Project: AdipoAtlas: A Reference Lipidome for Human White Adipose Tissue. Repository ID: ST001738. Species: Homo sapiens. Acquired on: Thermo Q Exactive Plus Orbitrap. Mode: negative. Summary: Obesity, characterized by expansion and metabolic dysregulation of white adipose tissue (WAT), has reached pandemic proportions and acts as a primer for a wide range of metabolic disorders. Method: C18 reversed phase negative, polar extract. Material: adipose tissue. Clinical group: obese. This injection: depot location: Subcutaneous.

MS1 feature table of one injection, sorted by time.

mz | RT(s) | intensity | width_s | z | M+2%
792.531 | 1010 | 1.4e5 | 18 | 1 | -
802.521 | 1010 | 7.8e4 | 17 | 1 | -
831.585 | 1010 | 6.7e4 | 16 | 1 | -
819.550 | 1010 | 5.0e4 | 13 | - | -
860.581 | 1010 | 4.8e4 | 15 | 1 | -
854.523 | 1010 | 4.5e4 | 16 | - | -
112.985 | 1010 | 1.2e6 | 4 | - | -
932.518 | 1010 | 8.4e4 | 19 | 1 | -
226.966 | 1011 | 6.4e4 | 4 | - | -
938.535 | 1014 | 3.0e5 | 17 | 1 | -
817.569 | 1014 | 9.4e4 | 12 | 1 | -
860.518 | 1014 | 6.3e4 | 12 | 1 | 36
226.966 | 1015 | 1.2e5 | 4 | - | -
115.021 | 1015 | 8.3e4 | 21 | - | -
1000.505 | 1015 | 5.1e4 | 16 | 1 | -
1006.522 | 1015 | 8.3e4 | 15 | 1 | 22
160.976 | 1015 | 6.9e4 | 12 | - | -
940.541 | 1015 | 4.9e4 | 24 | - | -
1074.509 | 1015 | 3.8e4 | 9 | - | -
206.972 | 1016 | 3.4e5 | 44 | - | -
178.978 | 1016 | 2.7e5 | 17 | - | -
598.505 | 1017 | 5.0e4 | 10 | - | -
316.948 | 1018 | 1.9e5 | 11 | - | -
362.941 | 1018 | 4.5e4 | 9 | - | -
158.978 | 1018 | 3.9e5 | 33 | - | -
715.511 | 1018 | 1.4e5 | 11 | - | -
310.931 | 1018 | 1.2e5 | 11 | - | -
378.918 | 1018 | 9.5e4 | 10 | - | -
294.953 | 1018 | 5.8e4 | 9 | - | -
384.935 | 1018 | 5.8e4 | 10 | - | -
110.934 | 1019 | 7.8e4 | 22 | - | -
226.966 | 1019 | 1.6e5 | 8 | 1 | -
157.012 | 1019 | 9.0e4 | 56 | - | -
102.957 | 1019 | 4.8e4 | 11 | - | -
446.906 | 1019 | 4.5e4 | 7 | - | -
256.955 | 1019 | 4.5e4 | 18 | - | -
714.508 | 1020 | 4.0e5 | 11 | - | -
740.524 | 1020 | 2.4e5 | 11 | 1 | 11
115.921 | 1020 | 1.3e5 | 15 | - | -
758.534 | 1020 | 7.4e4 | 14 | - | -
594.510 | 1020 | 4.3e4 | 11 | - | -
716.514 | 1020 | 3.9e4 | 9 | - | -
134.865 | 1020 | 7.5e5 | 24 | - | -
746.513 | 1020 | 5.4e5 | 10 | 1 | 13
160.976 | 1020 | 6.1e4 | 23 | - | -
814.500 | 1020 | 5.9e4 | 8 | 1 | 18
808.550 | 1023 | 1.6e5 | 14 | 1 | -
786.528 | 1023 | 4.1e4 | 13 | 1 | -
865.591 | 1024 | 5.4e5 | 17 | 1 | 14
761.581 | 1024 | 3.9e5 | 13 | 1 | 12
734.534 | 1024 | 2.1e5 | 13 | 1 | 12
772.529 | 1024 | 1.4e5 | 12 | - | -
773.533 | 1024 | 1.3e5 | 12 | 1 | -
934.582 | 1024 | 7.0e4 | 17 | 1 | -
1001.566 | 1024 | 4.7e4 | 19 | - | -
115.921 | 1026 | 9.8e4 | 3 | - | -
796.598 | 1027 | 4.0e5 | 12 | - | -
764.544 | 1027 | 2.8e5 | 14 | 1 | -
933.579 | 1027 | 1.7e5 | 17 | - | -
627.464 | 1027 | 4.2e4 | 15 | - | -
568.522 | 1027 | 4.1e4 | 11 | - | -
927.562 | 1028 | 4.0e4 | 13 | - | -
790.560 | 1030 | 3.3e5 | 16 | 1 | 10
760.549 | 1030 | 3.2e5 | 19 | 1 | 12
854.592 | 1030 | 2.9e5 | 16 | 1 | 16
184.007 | 1030 | 1.8e5 | 54 | - | -
964.550 | 1030 | 5.6e4 | 32 | - | -
836.581 | 1031 | 1.1e6 | 15 | 1 | -
566.515 | 1031 | 5.4e5 | 11 | 1 | -
878.553 | 1031 | 4.8e5 | 15 | 1 | -
896.563 | 1031 | 2.3e5 | 37 | 1 | -
178.978 | 1031 | 2.0e5 | 5 | 1 | -
800.536 | 1031 | 5.2e4 | 15 | 1 | -
108.935 | 1032 | 1.6e5 | 33 | - | -
905.572 | 1032 | 5.5e4 | 14 | - | -
226.966 | 1034 | 9.7e4 | 10 | - | -
593.534 | 1034 | 5.8e4 | 11 | - | -
904.568 | 1034 | 1.1e5 | 15 | - | -
592.531 | 1035 | 1.4e5 | 12 | - | -
946.540 | 1035 | 1.4e5 | 15 | 1 | -
178.978 | 1036 | 2.3e5 | 5 | - | -
1014.527 | 1036 | 4.1e4 | 15 | 1 | -
226.966 | 1037 | 1.2e5 | 5 | - | -
840.576 | 1037 | 9.7e4 | 13 | - | -
653.480 | 1037 | 3.9e4 | 16 | - | -
158.975 | 1039 | 1.5e5 | 32 | - | -
709.552 | 1039 | 1.3e5 | 11 | 1 | -
764.523 | 1039 | 1.0e5 | 11 | 1 | -
841.579 | 1039 | 4.9e4 | 15 | - | -
784.550 | 1040 | 7.1e4 | 15 | 1 | -
838.560 | 1040 | 6.3e4 | 9 | - | -
862.597 | 1040 | 5.3e4 | 29 | 1 | -
158.975 | 1042 | 2.0e5 | 4 | - | -
736.550 | 1042 | 5.0e4 | 17 | - | -
766.539 | 1042 | 4.2e4 | 11 | - | -
839.565 | 1043 | 4.4e4 | 8 | - | -
100.905 | 1043 | 1.3e5 | 6 | - | -
672.497 | 1043 | 1.3e5 | 11 | 1 | -
690.508 | 1043 | 6.2e4 | 20 | 1 | -
263.877 | 1043 | 5.0e4 | 34 | - | -
780.472 | 1043 | 4.2e4 | 12 | 1 | -
816.555 | 1043 | 3.9e4 | 9 | 1 | -
134.865 | 1044 | 9.3e5 | 7 | - | -
838.597 | 1044 | 7.5e5 | 16 | 1 | -
790.500 | 1044 | 6.7e5 | 12 | 1 | 12
816.516 | 1044 | 2.7e5 | 14 | 1 | 14
858.487 | 1044 | 1.7e5 | 12 | 1 | -
884.503 | 1044 | 7.4e4 | 15 | - | -
926.475 | 1044 | 7.0e4 | 12 | 1 | 20
852.470 | 1044 | 5.5e4 | 12 | 1 | -
801.565 | 1044 | 3.9e4 | 7 | - | -
158.975 | 1047 | 2.1e5 | 12 | - | -
775.548 | 1047 | 9.6e4 | 14 | 1 | -
1260.024 | 1047 | 4.7e4 | 7 | 1 | -
134.865 | 1047 | 8.8e5 | 12 | - | -
840.602 | 1047 | 1.2e5 | 16 | 1 | -
160.976 | 1047 | 5.7e4 | 7 | - | -
226.966 | 1049 | 1.3e5 | 5 | - | -
651.501 | 1049 | 6.5e4 | 10 | 1 | -
907.586 | 1049 | 5.1e4 | 16 | 1 | -
572.481 | 1050 | 7.7e5 | 10 | 1 | 31
880.568 | 1050 | 2.0e5 | 16 | - | -
855.556 | 1050 | 1.9e5 | 12 | - | -
599.500 | 1050 | 1.9e5 | 11 | - | -
774.544 | 1050 | 1.4e5 | 12 | - | -
762.566 | 1050 | 1.1e5 | 15 | - | -
536.503 | 1050 | 1.0e5 | 9 | 1 | -
923.543 | 1050 | 7.4e4 | 13 | - | -
864.612 | 1050 | 4.1e4 | 16 | 1 | -
916.523 | 1050 | 3.9e4 | 10 | - | -
885.507 | 1050 | 3.9e4 | 12 | - | -
115.921 | 1051 | 1.7e5 | 26 | - | -
650.497 | 1051 | 1.5e5 | 11 | - | -
626.536 | 1051 | 8.3e4 | 8 | - | -
854.553 | 1051 | 3.5e5 | 16 | - | -
816.576 | 1051 | 2.1e5 | 15 | 1 | 13
922.540 | 1051 | 1.2e5 | 15 | - | -
608.506 | 1051 | 1.1e5 | 10 | 1 | -
906.584 | 1051 | 9.8e4 | 17 | - | -
881.572 | 1051 | 9.2e4 | 14 | - | -
948.556 | 1051 | 7.6e4 | 16 | - | -
600.504 | 1051 | 6.4e4 | 10 | - | -
856.558 | 1051 | 5.7e4 | 11 | - | -
763.569 | 1051 | 4.9e4 | 22 | - | -
178.978 | 1053 | 2.0e5 | 4 | - | -
158.978 | 1054 | 4.5e5 | 19 | - | -
990.527 | 1054 | 5.0e4 | 14 | - | -
100.904 | 1054 | 1.1e5 | 17 | - | -
160.976 | 1054 | 6.9e4 | 2 | - | -
186.929 | 1054 | 6.0e4 | 15 | - | -
180.973 | 1056 | 2.2e5 | 17 | - | -
310.931 | 1056 | 2.0e5 | 13 | 1 | -
226.966 | 1056 | 1.8e5 | 12 | 1 | -
102.957 | 1056 | 8.9e4 | 12 | - | -
110.934 | 1056 | 7.6e4 | 38 | - | -
362.941 | 1056 | 6.7e4 | 13 | - | -
743.542 | 1056 | 5.6e4 | 13 | - | -
514.893 | 1056 | 5.4e4 | 9 | - | -
856.598 | 1056 | 4.5e4 | 15 | - | -
134.865 | 1056 | 8.5e5 | 19 | - | -
316.948 | 1056 | 3.3e5 | 13 | 1 | -
294.953 | 1056 | 7.4e4 | 14 | - | -
129.976 | 1056 | 5.3e4 | 15 | - | -
778.539 | 1056 | 4.2e4 | 11 | - | -
104.954 | 1056 | 3.9e4 | 12 | - | -
446.906 | 1057 | 8.5e4 | 11 | - | -
178.978 | 1057 | 1.8e5 | 6 | - | -
100.905 | 1057 | 1.5e5 | 17 | - | -
238.932 | 1058 | 4.8e4 | 11 | - | -
922.577 | 1058 | 4.7e4 | 12 | 1 | -
254.917 | 1058 | 4.4e4 | 13 | - | -
248.960 | 1058 | 4.6e5 | 16 | - | -
242.943 | 1058 | 3.8e5 | 17 | 1 | -
629.511 | 1058 | 1.8e5 | 8 | 1 | 10
384.935 | 1058 | 1.3e5 | 11 | - | -
164.927 | 1058 | 6.0e4 | 13 | - | -
304.914 | 1058 | 5.0e4 | 18 | - | -
766.500 | 1059 | 1.3e5 | 9 | 1 | 15
824.581 | 1059 | 1.1e5 | 15 | 1 | 16
452.923 | 1059 | 7.6e4 | 11 | - | -
946.578 | 1059 | 5.5e4 | 8 | 1 | -
698.513 | 1059 | 1.1e6 | 11 | 1 | 10
878.591 | 1059 | 3.7e5 | 10 | 1 | -
724.529 | 1059 | 3.5e5 | 10 | 1 | 12
814.597 | 1059 | 3.4e5 | 10 | 1 | -
680.508 | 1059 | 3.3e5 | 8 | 1 | 10
115.921 | 1059 | 1.8e5 | 6 | - | -
378.918 | 1059 | 1.7e5 | 12 | 1 | -
239.060 | 1059 | 9.4e4 | 10 | - | -
656.547 | 1059 | 8.1e4 | 10 | 1 | -
726.498 | 1059 | 6.6e4 | 6 | 1 | -
834.488 | 1059 | 5.6e4 | 7 | 1 | -
306.919 | 1059 | 5.3e4 | 10 | - | -
165.041 | 1059 | 4.8e4 | 10 | - | -
882.584 | 1059 | 4.7e4 | 8 | 1 | -
520.910 | 1059 | 3.7e4 | 10 | - | -
602.492 | 1060 | 1.1e6 | 8 | 1 | 31
608.526 | 1060 | 5.5e5 | 11 | 1 | 8
134.866 | 1060 | 5.0e5 | 16 | - | -
793.558 | 1060 | 1.8e5 | 13 | - | -
